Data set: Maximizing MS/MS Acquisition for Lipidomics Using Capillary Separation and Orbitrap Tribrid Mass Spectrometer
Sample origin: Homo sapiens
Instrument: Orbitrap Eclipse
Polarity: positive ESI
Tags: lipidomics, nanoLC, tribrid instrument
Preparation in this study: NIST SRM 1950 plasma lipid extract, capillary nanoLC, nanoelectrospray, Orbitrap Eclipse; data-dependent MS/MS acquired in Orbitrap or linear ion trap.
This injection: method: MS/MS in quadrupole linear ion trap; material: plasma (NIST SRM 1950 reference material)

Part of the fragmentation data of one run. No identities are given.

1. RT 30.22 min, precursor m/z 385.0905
strong (>30%): 221.1120 225.1091 239.0390 356.7550
medium (5-30%): 72.9981 91.0470 148.9951 167.0311 226.9720 299.0920

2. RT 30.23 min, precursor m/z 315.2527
strong (>30%): 56.9781 91.0121 121.0520 139.0830 149.0461 203.1051
medium (5-30%): 71.0490 81.0250 97.1080 185.0420

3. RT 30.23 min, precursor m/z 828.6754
strong (>30%): 184.1580 645.5450
medium (5-30%): 86.1050 147.0121 185.0940 186.0860 648.6640 769.5950 828.6630
weak (<5%): 623.5941

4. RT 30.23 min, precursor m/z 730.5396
strong (>30%): 339.3620
medium (5-30%): 184.0910 392.3151
weak (<5%): 97.0760

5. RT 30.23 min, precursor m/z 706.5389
strong (>30%): 184.0291
medium (5-30%): 185.0720 314.3530
weak (<5%): 86.0041 186.0730

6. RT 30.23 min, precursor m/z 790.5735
strong (>30%): 184.0370
medium (5-30%): 184.9980 186.0250
weak (<5%): 86.0461 731.5640

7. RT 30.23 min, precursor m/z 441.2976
strong (>30%): 99.0561 351.9741
medium (5-30%): 69.0220 95.0641 159.0340 315.1371 329.1170 352.3200 381.2920 385.2980

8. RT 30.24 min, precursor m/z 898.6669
strong (>30%): 715.6460 839.7100
medium (5-30%): 97.1251 109.1370 146.9741 184.0470 693.7220
weak (<5%): 83.0901 840.3550

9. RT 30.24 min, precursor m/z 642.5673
strong (>30%): 73.9880 624.6570
medium (5-30%): 95.0210 123.0011 264.1601 284.2001 301.3631 337.1871 338.2361 624.3010

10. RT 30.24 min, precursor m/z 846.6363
strong (>30%): 184.0320 663.5900 787.6251
medium (5-30%): 146.8840 641.6481
weak (<5%): 71.0800 286.1790 788.1381

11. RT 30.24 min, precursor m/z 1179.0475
strong (>30%): 591.3100 610.5350
medium (5-30%): 183.2150 368.0290 580.1600 591.7050 623.3950 832.9470 1039.4401 1100.9900

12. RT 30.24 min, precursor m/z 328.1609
strong (>30%): 221.0031 225.0110 239.0311
medium (5-30%): 73.0590 91.0021 99.0740 111.1060 227.0750 234.0350 238.2481

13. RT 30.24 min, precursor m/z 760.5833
strong (>30%): 184.0831
medium (5-30%): 185.0450 186.0681

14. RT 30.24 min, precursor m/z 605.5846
strong (>30%): 299.2860 346.3951 570.5850
medium (5-30%): 95.0861
weak (<5%): 225.2180 272.3120

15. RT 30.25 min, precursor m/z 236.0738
strong (>30%): 56.9600 95.0180 140.9010 218.9890
medium (5-30%): 56.0020 58.0840 77.0020 104.0360 105.0850 180.1180

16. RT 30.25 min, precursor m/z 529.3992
strong (>30%): 184.0341
medium (5-30%): 511.3860

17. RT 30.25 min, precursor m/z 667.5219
strong (>30%): 555.4550 611.5881
medium (5-30%): 457.2900 485.3290 499.3430
weak (<5%): 471.2770

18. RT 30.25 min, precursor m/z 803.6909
strong (>30%): 184.0190
medium (5-30%): 185.0250 186.0500 623.6750 803.6871
weak (<5%): 86.0710

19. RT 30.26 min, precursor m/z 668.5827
strong (>30%): 74.0100 556.4460 612.4791
medium (5-30%): 458.3651 500.3340 555.4520 611.4171
weak (<5%): 650.7150

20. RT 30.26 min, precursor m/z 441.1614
strong (>30%): 99.1180 352.1920
medium (5-30%): 56.9620 95.0901 158.9580 181.0700 265.2030 329.2070 381.2170 385.1700

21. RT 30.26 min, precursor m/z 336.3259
strong (>30%): 56.9100 80.9150 83.0960 89.0420 95.0970 108.9621 135.0070 151.0651 301.2770 319.3411

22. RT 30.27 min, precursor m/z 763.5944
strong (>30%): 184.0121
medium (5-30%): 185.0051 186.0381 763.5880

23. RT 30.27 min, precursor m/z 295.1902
strong (>30%): 224.9971
medium (5-30%): 56.9550 73.0250 91.0240 227.0410
weak (<5%): 221.1570

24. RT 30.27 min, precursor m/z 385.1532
strong (>30%): 224.9700 226.0300 227.0350 301.0570
medium (5-30%): 73.0680 149.0300 166.9940 221.0180 223.1420 241.0220

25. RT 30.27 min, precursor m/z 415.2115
strong (>30%): 119.0751 120.0760
weak (<5%): 111.0981

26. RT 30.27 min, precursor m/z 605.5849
strong (>30%): 495.3240 551.3340
medium (5-30%): 299.2120 300.2380 347.3340 348.1960 383.1300 439.2130 572.6041
weak (<5%): 301.2340

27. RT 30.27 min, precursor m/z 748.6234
strong (>30%): 183.9910 625.5931
medium (5-30%): 146.9391 184.9660 603.6050

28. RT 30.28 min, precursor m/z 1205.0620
strong (>30%): 610.4700 617.4660
medium (5-30%): 184.0390 439.2760 465.0941 593.2440 610.8751 645.6201 821.7090 945.9420

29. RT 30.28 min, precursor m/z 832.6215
strong (>30%): 184.0480 649.5850 773.6021
medium (5-30%): 86.0871 147.0011 361.3080 472.3900 627.6280
weak (<5%): 341.3030 649.1561

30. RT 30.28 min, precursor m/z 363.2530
strong (>30%): 56.9190 148.9431
medium (5-30%): 81.0240 89.1150 123.0680 195.0801 202.1410 250.8230 251.1711 307.0641

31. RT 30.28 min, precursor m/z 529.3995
strong (>30%): 184.0851
medium (5-30%): 105.0500 185.0001 369.2580 512.4171
weak (<5%): 102.0191

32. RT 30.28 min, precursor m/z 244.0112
strong (>30%): 54.9691 83.0520
medium (5-30%): 73.0950 112.0570 129.9100 160.0150 162.0371 170.1490 188.0360 215.9980

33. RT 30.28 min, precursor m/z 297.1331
strong (>30%): 225.0890 227.0760
medium (5-30%): 54.9520 56.9751 72.9970 81.0890 90.9710 226.0040 228.9920 282.9861

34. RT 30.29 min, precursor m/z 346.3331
strong (>30%): 55.0081 56.9551 67.0250 68.9830 81.0110 82.9921 95.0820 97.0531 121.0500 135.1280

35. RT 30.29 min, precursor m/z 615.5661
strong (>30%): 580.5900
medium (5-30%): 315.1960 340.2961 341.2640 355.9900 398.7160 425.9820 467.8051 509.9191 551.9130

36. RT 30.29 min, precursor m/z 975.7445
strong (>30%): 264.2540
medium (5-30%): 282.1811 283.3000 614.7010 615.7040 631.6210 632.4120 632.7490 633.6160 957.6540

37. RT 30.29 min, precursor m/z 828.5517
strong (>30%): 184.0461
medium (5-30%): 86.0770 185.0230 645.5740 648.7170 769.5720
weak (<5%): 146.9910

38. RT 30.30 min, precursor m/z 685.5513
strong (>30%): 570.5881
medium (5-30%): 184.0240 225.2491 356.0710 359.0250 359.9120 430.1151 617.4850 650.5650
weak (<5%): 355.1020

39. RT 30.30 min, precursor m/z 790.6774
strong (>30%): 184.0780
medium (5-30%): 86.1161 184.9971 186.0331 731.5131 790.6821

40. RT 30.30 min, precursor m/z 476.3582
strong (>30%): 149.0700 167.0051 221.0921 225.0291 238.9980 295.1440 298.9720 369.1151
medium (5-30%): 281.0620 381.3230

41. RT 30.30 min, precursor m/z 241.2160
strong (>30%): 54.9780 56.9120 69.0630 97.0250 111.0840 181.1471 185.0971 212.8690 223.1040
medium (5-30%): 109.0680

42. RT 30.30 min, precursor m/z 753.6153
strong (>30%): 184.0990
medium (5-30%): 185.0031 186.0381 570.5701

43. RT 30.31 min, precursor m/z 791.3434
strong (>30%): 184.0750
medium (5-30%): 264.3051 314.3080 315.3051 775.4011
weak (<5%): 86.1050 184.9740 651.6041 733.5920

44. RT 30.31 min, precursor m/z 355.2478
strong (>30%): 73.0460 91.0731 285.0100
medium (5-30%): 56.9610 109.1270 221.0510 249.1220 267.2090 268.9221 277.1251

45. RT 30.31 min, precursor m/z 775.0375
strong (>30%): 184.0441 314.3290 315.3260
medium (5-30%): 184.9960 425.7790 509.9160 541.9390 577.8621 604.9371 715.0380

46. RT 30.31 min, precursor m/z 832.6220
strong (>30%): 184.0810 650.5681 774.6281
medium (5-30%): 86.0230 146.9441 185.0350 649.5900
weak (<5%): 628.4210

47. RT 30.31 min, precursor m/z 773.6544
strong (>30%): 184.0500
medium (5-30%): 146.9890 185.0511 315.3091 570.5961 592.6270 716.5760
weak (<5%): 314.3220

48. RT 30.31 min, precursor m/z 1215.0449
strong (>30%): 618.4980 619.5080 620.6880
medium (5-30%): 534.8360 617.4070 617.7610 627.4330 644.6370 671.1130 1004.6740

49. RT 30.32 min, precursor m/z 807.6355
strong (>30%): 184.0871
medium (5-30%): 86.1140 184.9771 624.6070 748.6331

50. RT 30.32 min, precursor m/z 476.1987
strong (>30%): 142.0340
medium (5-30%): 149.0570 150.0181 225.0570 226.9731 240.0871 298.1130 302.1920 371.8650 372.2370

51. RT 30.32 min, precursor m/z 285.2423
strong (>30%): 57.0311 71.0920 81.0450 85.0400 95.0220 98.9580 243.1971
medium (5-30%): 54.8940 97.1170 268.7120

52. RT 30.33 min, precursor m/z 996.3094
strong (>30%): 285.0091 299.1120 355.1170 358.9930
medium (5-30%): 149.0230 167.0090 223.0000 224.9310 371.0630 429.0721

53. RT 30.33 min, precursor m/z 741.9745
strong (>30%): 184.0190 410.7680 452.8890 509.8840 536.9180 618.8041
medium (5-30%): 185.1441 186.0250 425.6960 494.8700

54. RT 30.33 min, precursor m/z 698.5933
strong (>30%): 221.0460 225.0800 239.0721 295.1211 298.9560 299.3170 369.1471 425.4001 551.4791
medium (5-30%): 148.9490

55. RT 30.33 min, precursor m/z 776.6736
strong (>30%): 184.0930
medium (5-30%): 86.1150 146.9391 185.0470 571.6541 593.5861 717.6560

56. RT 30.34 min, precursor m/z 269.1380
strong (>30%): 99.0281 99.9901
medium (5-30%): 54.9420 55.9900 57.0410 71.0000 88.0860 125.0031 157.9770 228.0420

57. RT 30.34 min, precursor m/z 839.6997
strong (>30%): 184.1021
medium (5-30%): 86.0520 146.9300 185.0230 634.5200 656.6381 780.6410 839.7040

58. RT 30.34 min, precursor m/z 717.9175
strong (>30%): 184.0271 512.8370
medium (5-30%): 386.6920 387.0180 428.8040 470.8140 523.8201 544.7530 565.8311 566.9971

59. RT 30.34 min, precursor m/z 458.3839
strong (>30%): 127.1200 181.1230 203.0851 308.3210
medium (5-30%): 88.0971 109.1100 153.0920 199.0171 315.1610 358.9140

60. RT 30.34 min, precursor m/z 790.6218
strong (>30%): 184.1080
medium (5-30%): 185.0470 186.0551

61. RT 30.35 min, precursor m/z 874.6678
strong (>30%): 184.0641
medium (5-30%): 86.1090 314.3120 691.5490 815.5991

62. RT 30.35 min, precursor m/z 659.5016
strong (>30%): 184.0311
medium (5-30%): 184.9890 262.1580 321.1611 508.8570 535.8970 591.5021 623.4561 624.4480 641.6041

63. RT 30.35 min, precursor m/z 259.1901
strong (>30%): 98.9250 101.0150 111.0031 120.9751 123.0210 128.9661 174.9760 217.0641 241.1400
medium (5-30%): 81.0350

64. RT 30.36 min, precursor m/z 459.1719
strong (>30%): 148.9790 158.9861 167.0170 222.1270 225.0610 226.0641 239.0430 240.0580 300.0380 383.3890

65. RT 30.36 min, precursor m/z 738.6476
strong (>30%): 184.1201 185.0000
medium (5-30%): 185.9651 599.5440
weak (<5%): 313.1990 557.5911 681.5490

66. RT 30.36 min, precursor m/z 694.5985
strong (>30%): 74.0351 100.0300
medium (5-30%): 184.0900 426.6711 510.8290 511.6930 551.3900 552.9720 585.0961 592.3961

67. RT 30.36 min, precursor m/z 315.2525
strong (>30%): 56.9440 102.1310 121.0400 139.1200 140.1510 203.1671 204.0721 216.1380
medium (5-30%): 81.0791 227.0520

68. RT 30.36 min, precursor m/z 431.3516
strong (>30%): 167.0280 360.9330
medium (5-30%): 56.8950 72.9650 91.0300 149.0310 151.0000 165.0110 342.8970 358.9380

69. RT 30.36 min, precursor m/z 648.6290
strong (>30%): 264.2661 648.6221
medium (5-30%): 95.1210 184.0900 252.1330 282.3510 300.2401 536.2451 592.3820 630.6121

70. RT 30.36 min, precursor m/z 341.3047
strong (>30%): 56.9471 85.0210 90.9960 99.0520 100.0690 326.0930
medium (5-30%): 54.9210 71.0391 73.9551 123.1011

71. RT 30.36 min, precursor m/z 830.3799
strong (>30%): 184.0101 314.3540 647.5560
medium (5-30%): 86.0351 146.9390 184.9030 771.5491
weak (<5%): 625.6090

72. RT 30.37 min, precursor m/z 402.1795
strong (>30%): 98.9911 149.0511 221.1521 222.1351 225.0170 226.0560 239.0621 240.1000 296.1030 300.0500

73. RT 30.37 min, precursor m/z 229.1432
strong (>30%): 100.0210
medium (5-30%): 55.0050 69.0721 83.0640 108.0390 114.0910 114.9990 151.0401
weak (<5%): 56.9170 88.0221

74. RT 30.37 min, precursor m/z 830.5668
strong (>30%): 184.0670 314.3411 647.5411
medium (5-30%): 86.0801 146.9290 185.0370 771.5920
weak (<5%): 625.5430

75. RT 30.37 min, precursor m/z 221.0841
strong (>30%): 148.9630
medium (5-30%): 69.0870 73.0151 74.9810 91.0130 93.0580 107.0891 121.0301 163.0560 209.0380

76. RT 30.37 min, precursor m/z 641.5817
strong (>30%): 340.2161 341.2860 606.5941
medium (5-30%): 266.1671 339.3820 342.2870 585.4941 607.2150 623.7250
weak (<5%): 95.0581

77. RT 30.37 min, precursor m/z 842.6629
strong (>30%): 184.0320
medium (5-30%): 185.0741 185.9341
weak (<5%): 785.6021

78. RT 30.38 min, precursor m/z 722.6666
strong (>30%): 146.9371 184.0410 598.5460
medium (5-30%): 85.0930 185.1030 262.0740 576.7090 607.4060 669.4741 704.6401

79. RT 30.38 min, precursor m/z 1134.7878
strong (>30%): 262.2380 264.2190 630.6230
medium (5-30%): 280.2471 390.0710 570.8530 600.7400 676.0390 720.8150 792.7280

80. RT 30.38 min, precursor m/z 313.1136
strong (>30%): 57.0280 71.0780 91.0770 148.9861
medium (5-30%): 69.0861 83.1131 85.1031 95.1001 109.1031 257.2461

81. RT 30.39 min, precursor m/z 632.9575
strong (>30%): 264.2821 265.2780 382.7670 424.6530 425.1090 466.7090 467.0610 508.9590 523.9170 550.9341

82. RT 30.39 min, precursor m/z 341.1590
strong (>30%): 56.9920 71.0270 72.9781 91.0270 95.0580 99.0390
medium (5-30%): 69.0451 80.9811 83.0930 324.9070

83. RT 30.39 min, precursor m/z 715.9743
strong (>30%): 356.7870 384.8630 399.7950 426.8210 468.8300 483.8640 510.9810 514.8361 542.9430 605.9221

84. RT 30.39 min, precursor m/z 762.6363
strong (>30%): 184.0580
medium (5-30%): 185.1230 186.1060

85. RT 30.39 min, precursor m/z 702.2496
strong (>30%): 184.1000 221.1630 223.0750 225.0490 227.0390 239.0701 241.0450 297.1281 301.0210 371.2111

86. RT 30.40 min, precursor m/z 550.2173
strong (>30%): 356.6660 384.8230 426.8321 468.8360 497.3760
medium (5-30%): 240.1090 241.1301 268.3190 441.2130 535.5470

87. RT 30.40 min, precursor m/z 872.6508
strong (>30%): 184.0800 689.5850 813.6160
medium (5-30%): 97.0681 146.9890 343.1250 599.4040 622.0410 667.5941
weak (<5%): 451.2241

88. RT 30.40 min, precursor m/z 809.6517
strong (>30%): 184.0390
medium (5-30%): 86.0900 185.0700 626.6041 750.6401
weak (<5%): 146.9840

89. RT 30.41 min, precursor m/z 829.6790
strong (>30%): 184.0811
medium (5-30%): 86.0201 185.1120 186.0190 646.5250
weak (<5%): 649.5900 770.5060

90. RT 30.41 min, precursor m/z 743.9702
strong (>30%): 184.0360 496.8440 511.8990 538.8400 620.9930
medium (5-30%): 412.7240 455.0110 469.7131 578.7220 620.5630

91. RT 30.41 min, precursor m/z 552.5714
strong (>30%): 268.3170 496.3110 534.6411
medium (5-30%): 71.0590 81.0190 83.0980 95.0851 239.1770 240.2370 440.2270

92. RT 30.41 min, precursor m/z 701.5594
strong (>30%): 184.0891 221.0990 223.0750 225.0800 227.0540 239.0840 240.0700 241.0130 297.0840 301.0140

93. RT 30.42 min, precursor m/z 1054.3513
strong (>30%): 285.1350 299.0131 355.0160 358.9821 429.1250
medium (5-30%): 221.0671 224.9540 284.8010 341.0080 371.2861

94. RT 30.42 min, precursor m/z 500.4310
strong (>30%): 74.0220
medium (5-30%): 187.0481 203.0570 444.2000

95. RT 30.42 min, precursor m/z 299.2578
strong (>30%): 56.9420 71.0211 282.0520 283.8980
medium (5-30%): 81.1060 82.9870 85.0290 97.1070 123.1251 254.2550

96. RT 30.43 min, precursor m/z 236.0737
strong (>30%): 56.9641 95.0610 140.9890 180.1131 218.9951
medium (5-30%): 55.9790 76.9921 104.0210 105.0660 133.0650

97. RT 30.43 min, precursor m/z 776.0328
strong (>30%): 184.0621
medium (5-30%): 185.0720 186.0010 470.7940 512.8931 544.9050 593.8270 607.9650 653.5960 718.0150

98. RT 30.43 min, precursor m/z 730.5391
strong (>30%): 184.0390 339.3351
medium (5-30%): 184.9500 392.3921
weak (<5%): 86.1041

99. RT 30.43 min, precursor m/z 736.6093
strong (>30%): 184.0461 264.3120
medium (5-30%): 142.0920 185.0441 185.9751 495.2940 551.3381 607.3781 612.6190 663.4761

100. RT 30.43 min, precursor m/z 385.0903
strong (>30%): 221.0650 225.0300 239.1250 356.7271
medium (5-30%): 72.9871 90.9930 98.9850 149.0670 227.0011 299.0070

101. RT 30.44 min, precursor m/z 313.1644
strong (>30%): 57.0080 91.0451 148.9830
medium (5-30%): 67.0331 69.0701 81.1141 85.1141 97.1310 99.0610 257.2470

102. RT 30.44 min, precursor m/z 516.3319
strong (>30%): 102.1270
medium (5-30%): 85.0981 118.9861 127.1201 135.1330 327.2381 355.3121 451.2201 460.2601 498.3491

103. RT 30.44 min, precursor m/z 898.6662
strong (>30%): 715.6920 839.6250
medium (5-30%): 86.0620 97.0510 147.0410 184.0021 555.3441 693.6431
weak (<5%): 111.0621 123.1500

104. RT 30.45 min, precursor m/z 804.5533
strong (>30%): 184.0600 621.5660 745.5240
medium (5-30%): 86.0800 146.9770 495.2331 599.5510 607.4280
weak (<5%): 313.3800 551.2610

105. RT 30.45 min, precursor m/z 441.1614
strong (>30%): 99.0400 352.1801
medium (5-30%): 95.0581 159.0330 329.0590 341.1860 356.9100 381.3430 385.0210 385.3340

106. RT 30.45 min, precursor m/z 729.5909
strong (>30%): 184.0090 339.2820
medium (5-30%): 185.0530 392.2270

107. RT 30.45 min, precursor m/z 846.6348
strong (>30%): 184.1331
medium (5-30%): 86.0970 147.0500 185.0150 663.6690 787.6480

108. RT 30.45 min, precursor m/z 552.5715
strong (>30%): 268.2420 269.0701 497.2320 535.5260
medium (5-30%): 284.3450 285.2621 286.2350 287.3210 385.9950 428.0381

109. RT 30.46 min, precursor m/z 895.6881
strong (>30%): 184.0421 283.9970
medium (5-30%): 185.0271 186.2210 264.2360 267.0030 267.9730 612.6431 877.5320 877.8730

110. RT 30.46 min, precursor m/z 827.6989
strong (>30%): 184.0880
medium (5-30%): 185.0121 186.0930 645.5881
weak (<5%): 86.0730 769.5311

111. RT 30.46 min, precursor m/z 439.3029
strong (>30%): 327.0981 383.1870
medium (5-30%): 57.0140

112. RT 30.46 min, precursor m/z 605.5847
strong (>30%): 299.3340 346.3760 570.5911
medium (5-30%): 68.9820 81.0990 83.0421 95.0991 97.1030 264.2810 265.2870

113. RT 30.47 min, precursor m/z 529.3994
strong (>30%): 104.0670 183.9790
medium (5-30%): 86.0750 102.0670 511.4001

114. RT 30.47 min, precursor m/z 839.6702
strong (>30%): 184.1380
medium (5-30%): 86.0640 185.0350 656.6750 780.6591

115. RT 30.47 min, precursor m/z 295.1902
strong (>30%): 225.0390
medium (5-30%): 56.9580 73.0120 91.0520 227.0300

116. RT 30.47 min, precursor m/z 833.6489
strong (>30%): 184.0441 650.6480
medium (5-30%): 86.0451 146.9950 185.0060 649.6090 774.6950
weak (<5%): 628.5380

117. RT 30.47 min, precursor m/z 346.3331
strong (>30%): 56.9200 68.9631 70.9210 81.0421 83.0680 95.0261 97.1181 99.0560 135.1131 328.1940

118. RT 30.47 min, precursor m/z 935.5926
strong (>30%): 305.9400
medium (5-30%): 104.0260 205.9970 323.9171 634.4120 758.6860 935.6020
weak (<5%): 817.7061
